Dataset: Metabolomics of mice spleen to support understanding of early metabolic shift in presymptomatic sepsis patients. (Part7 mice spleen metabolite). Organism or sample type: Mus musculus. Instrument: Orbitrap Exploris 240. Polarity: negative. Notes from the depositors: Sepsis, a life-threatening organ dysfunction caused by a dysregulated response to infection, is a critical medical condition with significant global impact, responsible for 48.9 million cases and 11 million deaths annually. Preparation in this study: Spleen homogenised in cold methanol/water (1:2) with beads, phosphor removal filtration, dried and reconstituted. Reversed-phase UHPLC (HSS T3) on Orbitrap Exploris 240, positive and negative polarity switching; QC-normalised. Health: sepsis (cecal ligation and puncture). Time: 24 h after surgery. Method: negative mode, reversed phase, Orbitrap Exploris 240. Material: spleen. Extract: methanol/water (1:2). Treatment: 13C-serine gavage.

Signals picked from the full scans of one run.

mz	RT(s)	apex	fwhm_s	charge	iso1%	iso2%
352.164	355	2.2e5	3	-	-	-
126.881	355	1.9e5	8	-	-	-
227.894	355	1.6e5	5	-	-	-
137.899	355	1.6e5	4	-	-	-
170.871	355	1.5e5	7	-	-	-
217.866	355	1.5e5	5	-	-	-
229.874	355	1.4e5	5	-	-	-
127.870	355	1.4e5	4	-	-	-
211.918	355	1.3e5	5	-	-	-
413.978	355	1.0e5	3	-	-	-
183.848	355	9.6e4	6	-	-	-
326.830	355	9.3e4	5	-	-	-
219.845	355	8.5e4	5	-	-	-
354.161	355	7.6e4	3	-	-	-
193.877	355	7.5e4	5	-	-	-
167.928	355	7.0e4	4	-	-	-
379.184	355	6.8e4	3	-	-	-
197.902	355	6.8e4	4	-	-	-
257.914	355	6.7e4	5	-	-	-
316.188	355	6.4e4	3	-	-	-
456.030	356	8.9e4	3	-	-	-
343.130	356	3.5e5	3	1	16	-
875.427	356	1.7e5	3	1	52	-
358.198	356	1.4e5	3	-	-	-
390.095	356	8.0e4	3	-	-	-
189.858	356	7.1e4	5	-	-	-
425.100	356	6.8e4	3	-	-	-
488.052	356	6.4e4	3	-	-	-
548.208	357	5.6e5	3	-	-	-
311.107	357	5.4e5	4	1	14	-
276.102	357	4.6e5	3	-	-	-
354.021	357	4.2e5	3	-	-	-
329.081	357	3.3e5	3	-	-	-
355.029	357	2.5e5	3	-	-	-
319.052	357	2.5e5	3	-	-	-
312.079	357	2.3e5	3	-	-	-
343.148	357	2.3e5	3	-	-	-
356.017	357	2.1e5	5	-	-	-
244.076	357	1.8e5	3	-	-	-
357.025	357	1.8e5	3	-	-	-
297.143	357	1.5e5	3	-	-	-
328.073	357	1.5e5	3	-	-	-
370.084	357	1.3e5	3	-	-	-
506.266	357	9.9e4	3	-	-	-
230.153	357	9.7e4	3	-	-	-
331.081	357	9.3e4	3	-	-	-
475.011	357	8.9e4	3	-	-	-
172.991	357	8.0e4	3	-	-	-
321.049	357	7.6e4	3	-	-	-
314.076	357	7.5e4	3	-	-	-
372.082	357	7.5e4	3	-	-	-
185.166	357	7.3e4	3	-	-	-
541.270	357	7.1e4	3	-	-	-
397.068	357	6.5e4	3	-	-	-
358.084	357	6.2e4	3	-	-	-
516.341	358	3.4e5	3	1	28	-
538.165	358	3.0e5	3	1	21	-
400.170	358	2.0e5	3	-	-	-
322.154	358	1.5e5	4	-	-	-
332.183	358	1.4e5	3	-	-	-
359.183	358	7.8e4	3	-	-	-
481.144	358	7.5e4	3	-	-	-
265.133	358	6.8e4	3	-	-	-
368.159	358	6.8e4	3	-	-	-
431.288	358	6.5e4	3	-	-	-
542.205	358	2.3e5	3	-	-	-
323.125	358	2.1e5	3	-	-	-
664.348	358	2.0e5	3	2	66	-
314.136	358	1.8e5	3	-	-	-
380.194	358	1.6e5	3	-	-	-
328.188	358	1.5e5	3	-	-	-
355.199	358	1.3e5	3	-	-	-
334.189	358	1.2e5	3	-	-	-
405.143	358	8.0e4	3	-	-	-
422.194	358	7.9e4	3	-	-	-
346.162	358	6.8e4	2	-	-	-
287.125	358	6.7e4	3	-	-	-
241.119	359	5.5e5	3	1	11	-
373.123	359	5.3e5	3	-	-	-
89.024	359	3.9e5	16	-	-	-
358.047	359	2.7e5	3	-	-	-
663.265	359	2.4e5	3	1	42	-
313.049	359	2.1e5	3	-	-	-
481.242	359	2.0e5	3	-	-	-
281.112	359	1.6e5	3	-	-	-
582.290	359	1.6e5	3	-	-	-
349.026	359	1.2e5	3	-	-	-
348.018	359	1.2e5	3	-	-	-
590.341	359	1.1e5	2	-	-	-
359.055	359	1.1e5	3	-	-	-
413.204	359	8.5e4	3	-	-	-
128.035	359	7.6e4	3	-	-	-
356.183	359	6.7e4	6	-	-	-
427.042	359	6.4e4	3	-	-	-
444.196	360	1.6e5	4	1	22	-
408.178	360	1.5e5	3	-	-	-
376.058	360	1.5e5	3	-	-	-
350.172	360	1.1e5	5	-	-	-
677.303	360	7.7e4	3	-	-	-
267.081	360	5.0e5	3	-	-	-
